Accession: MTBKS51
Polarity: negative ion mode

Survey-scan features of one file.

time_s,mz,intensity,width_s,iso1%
43,272.960,8.7e2,5,-
43,500.922,5.8e2,3,-
43,502.922,4.7e2,3,-
43,516.900,3.9e2,3,51
43,386.944,3.4e2,3,-
43,273.965,3.2e2,4,-
43,503.919,2.4e2,2,-
43,387.945,1.8e2,3,-
43,632.877,1.6e2,3,-
43,504.915,1.4e2,3,-
43,728.883,1.4e2,3,-
43,729.886,1.2e2,3,-
43,760.833,9.5e1,3,76
43,304.918,8.8e1,4,-
43,858.843,8.1e1,2,-
43,116.989,7.4e1,5,-
43,288.940,4.9e2,5,21
43,402.921,3.9e2,4,35
43,501.926,3.6e2,2,-
43,274.962,3.5e2,4,-
43,114.990,3.5e2,6,-
43,174.959,2.5e2,5,-
43,630.877,2.3e2,3,-
43,616.902,2.1e2,3,62
43,614.902,2.0e2,3,-
43,615.907,2.0e2,3,-
43,388.944,1.9e2,4,-
43,744.857,1.6e2,4,-
43,532.877,1.6e2,3,40
43,730.882,1.5e2,3,-
43,646.859,1.2e2,3,-
43,418.900,1.1e2,3,-
43,618.888,1.1e2,2,-
43,747.853,1.1e2,2,-
43,519.893,8.9e1,2,-
43,648.859,7.5e1,3,-
43,426.925,7.2e1,3,-
44,746.854,1.2e2,4,-
44,130.979,9.8e1,3,-
44,115.992,7.4e1,5,-
46,158.979,8.7e2,6,21
46,242.943,8.1e2,2,-
46,326.906,7.3e2,2,-
46,410.867,5.9e2,2,-
46,245.068,2.7e2,3,-
46,296.886,1.1e3,3,-
46,215.048,2.0e2,2,-
46,382.974,1.7e2,2,-
47,380.847,1.2e3,2,-
47,548.768,1.0e3,2,-
47,464.807,9.6e2,2,-
47,632.731,7.8e2,2,-
47,716.692,7.1e2,2,-
47,884.617,5.2e2,2,-
47,212.925,5.0e2,3,-
47,718.693,4.4e2,2,-
47,550.768,4.3e2,3,-
47,382.848,4.0e2,2,-
47,466.809,3.7e2,2,-
47,298.886,3.6e2,3,-
47,112.988,2.5e2,3,-
47,280.913,2.0e2,2,-
47,364.875,1.7e2,2,-
47,1060.508,4.0e2,2,-
48,128.961,2.6e3,4,3
48,808.609,8.2e2,3,-
48,890.573,7.5e2,2,-
48,470.765,7.4e2,3,-
48,638.688,6.9e2,2,-
48,554.727,6.4e2,3,-
48,896.534,5.8e2,2,-
48,814.573,5.0e2,2,-
48,640.685,3.8e2,3,-
48,131.085,2.3e2,5,-
48,1050.487,1.1e2,3,-
48,302.842,8.8e2,2,-
48,386.804,7.0e2,2,-
48,988.462,2.6e2,3,-
48,876.586,1.1e2,4,-
48,706.677,1.0e2,6,-
48,1274.381,8.4e1,3,-
49,257.070,2.6e2,3,-
49,173.106,7.3e2,3,-
49,104.037,6.7e2,2,-
50,145.061,1.9e3,2,-
50,131.048,1.0e3,3,-
50,132.032,1.2e3,2,-
50,127.052,3.7e2,2,-
51,208.061,6.3e2,2,-
51,640.694,2.7e2,2,-
51,542.716,2.6e2,2,-
51,128.038,1.8e2,3,-
51,195.055,1.7e2,4,-
51,524.704,1.4e2,2,-
51,642.699,1.4e2,4,-
51,406.782,1.3e2,3,-
51,486.755,1.2e2,3,-
51,680.647,1.2e2,3,-
51,162.942,1.0e3,2,-
51,245.048,4.1e2,6,-
